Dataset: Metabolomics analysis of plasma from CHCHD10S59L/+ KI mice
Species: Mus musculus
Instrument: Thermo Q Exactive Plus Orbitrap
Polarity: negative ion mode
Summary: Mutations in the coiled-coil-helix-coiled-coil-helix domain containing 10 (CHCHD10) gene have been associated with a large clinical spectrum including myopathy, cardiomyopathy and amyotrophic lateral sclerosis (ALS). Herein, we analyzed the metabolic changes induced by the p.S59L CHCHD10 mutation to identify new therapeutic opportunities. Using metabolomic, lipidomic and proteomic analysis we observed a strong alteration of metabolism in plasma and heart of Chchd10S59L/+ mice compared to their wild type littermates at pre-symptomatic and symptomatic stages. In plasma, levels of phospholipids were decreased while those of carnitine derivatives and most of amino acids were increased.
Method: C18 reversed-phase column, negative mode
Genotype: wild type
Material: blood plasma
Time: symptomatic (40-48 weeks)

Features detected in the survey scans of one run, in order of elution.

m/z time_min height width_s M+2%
196.894 1.08 4.1e5 3 -
118.926 1.08 3.8e5 4 -
243.791 1.08 3.1e5 2 -
197.902 1.08 3.0e5 2 -
303.921 1.08 2.5e5 3 -
423.912 1.08 2.4e5 3 -
224.827 1.08 2.2e5 2 -
207.051 1.08 2.2e5 4 -
186.865 1.08 1.8e5 2 -
206.967 1.08 1.7e5 3 -
161.856 1.08 1.5e5 5 -
279.768 1.08 1.4e5 3 -
112.014 1.08 1.4e5 2 -
123.901 1.08 1.3e5 4 -
152.995 1.09 7.6e5 2 -
351.998 1.09 3.7e5 3 -
214.996 1.09 3.0e5 8 -
222.830 1.09 2.1e5 2 -
216.853 1.09 1.6e5 2 -
360.999 1.09 7.8e5 5 -
401.954 1.09 6.0e5 1 -
453.922 1.09 4.9e5 1 -
451.925 1.09 4.3e5 1 -
575.146 1.09 3.0e5 2 -
411.043 1.09 2.9e5 1 -
255.060 1.09 2.4e5 1 -
353.996 1.09 1.5e5 1 -
443.921 1.10 7.0e5 2 -
412.991 1.10 3.2e5 1 -
329.030 1.10 2.2e5 1 -
606.076 1.10 2.1e5 2 -
672.063 1.10 6.6e5 2 -
521.103 1.10 6.0e5 5 -
348.999 1.10 5.0e5 2 -
146.045 1.10 2.0e5 2 -
118.932 1.10 1.2e5 1 -
393.012 1.11 6.2e5 1 -
284.911 1.11 3.2e5 2 -
786.975 1.11 2.6e5 1 -
416.099 1.11 2.3e5 1 -
